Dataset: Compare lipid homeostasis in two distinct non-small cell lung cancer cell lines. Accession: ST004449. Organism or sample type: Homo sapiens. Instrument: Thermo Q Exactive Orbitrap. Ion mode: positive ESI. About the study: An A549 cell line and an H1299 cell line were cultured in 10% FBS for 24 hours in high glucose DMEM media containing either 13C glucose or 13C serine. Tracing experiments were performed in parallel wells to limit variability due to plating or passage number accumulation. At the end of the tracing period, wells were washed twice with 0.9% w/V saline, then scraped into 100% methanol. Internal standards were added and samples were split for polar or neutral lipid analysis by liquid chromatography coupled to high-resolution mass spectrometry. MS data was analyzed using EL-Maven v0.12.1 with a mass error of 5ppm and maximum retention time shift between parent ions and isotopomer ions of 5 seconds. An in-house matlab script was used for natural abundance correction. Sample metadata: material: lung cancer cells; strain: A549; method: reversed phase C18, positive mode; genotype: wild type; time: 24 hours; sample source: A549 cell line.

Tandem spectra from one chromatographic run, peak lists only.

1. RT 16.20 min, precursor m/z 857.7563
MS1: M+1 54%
#ProductMz abundance
857.744 999
703.445 450
589.536 433
484.594 427
184.074 568
105.986 354
86.096 354
75.943 325
63.969 368

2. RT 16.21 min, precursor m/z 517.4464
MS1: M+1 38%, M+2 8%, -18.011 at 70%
#ProductMz abundance
496.041 999
484.972 961
416.945 811
313.721 813
144.143 828
133.859 725
65.882 654

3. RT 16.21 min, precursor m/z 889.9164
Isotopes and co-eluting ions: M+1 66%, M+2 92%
#ProductMz abundance
698.640 300
258.553 301
184.073 999
129.504 269
119.361 272
104.331 226
103.752 239
76.102 246

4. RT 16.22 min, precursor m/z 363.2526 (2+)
#ProductMz abundance
335.438 16
321.225 17
288.410 13
167.034 23
149.023 999
99.934 14
98.131 14
64.645 13
62.244 13
57.070 856
54.324 11
53.851 14
53.002 12

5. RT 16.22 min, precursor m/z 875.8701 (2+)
#ProductMz abundance
769.638 780
592.569 999
304.005 876
250.162 722
213.204 771
184.074 818
165.986 685
129.487 678
120.876 600
119.945 765
111.864 610
110.653 740
109.100 606
88.972 791
81.965 748
60.884 561

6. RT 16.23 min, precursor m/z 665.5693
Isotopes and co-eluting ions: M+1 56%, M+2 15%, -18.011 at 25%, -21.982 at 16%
#ProductMz abundance
665.566 534
647.642 432
585.862 219
496.260 230
383.400 999
381.382 849
364.355 342
160.083 184
100.112 880
90.959 166

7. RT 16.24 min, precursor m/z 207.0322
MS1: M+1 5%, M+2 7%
#ProductMz abundance
207.032 719
165.090 397
149.095 470
133.101 457
113.040 328
83.077 317
64.977 398
60.056 999

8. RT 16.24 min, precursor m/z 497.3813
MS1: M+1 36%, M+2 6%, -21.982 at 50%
#ProductMz abundance
497.378 999
257.513 399
193.180 389
109.446 320
84.612 334
77.542 311
68.059 357
55.711 303

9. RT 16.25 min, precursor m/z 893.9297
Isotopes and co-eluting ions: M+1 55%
#ProductMz abundance
883.281 815
640.905 738
608.622 896
598.401 634
398.670 642
215.882 647
184.073 999
121.150 493
97.876 509
85.958 545

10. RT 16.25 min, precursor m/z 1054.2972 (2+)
#ProductMz abundance
465.367 180
359.028 698
356.141 174
355.067 606
342.996 276
299.061 999
285.009 265
239.214 189
239.094 915
225.042 497
167.055 639
149.044 287
123.495 171
109.055 201
93.844 157
91.992 322
91.057 533
73.047 328

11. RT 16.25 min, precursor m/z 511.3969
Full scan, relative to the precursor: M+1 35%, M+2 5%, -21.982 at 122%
#ProductMz abundance
497.840 960
425.132 999
309.971 956
99.939 879
73.875 792

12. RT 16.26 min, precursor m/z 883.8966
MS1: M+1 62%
#ProductMz abundance
598.583 999
259.852 720
207.037 647
187.159 706
174.088 722
75.915 585
74.096 733
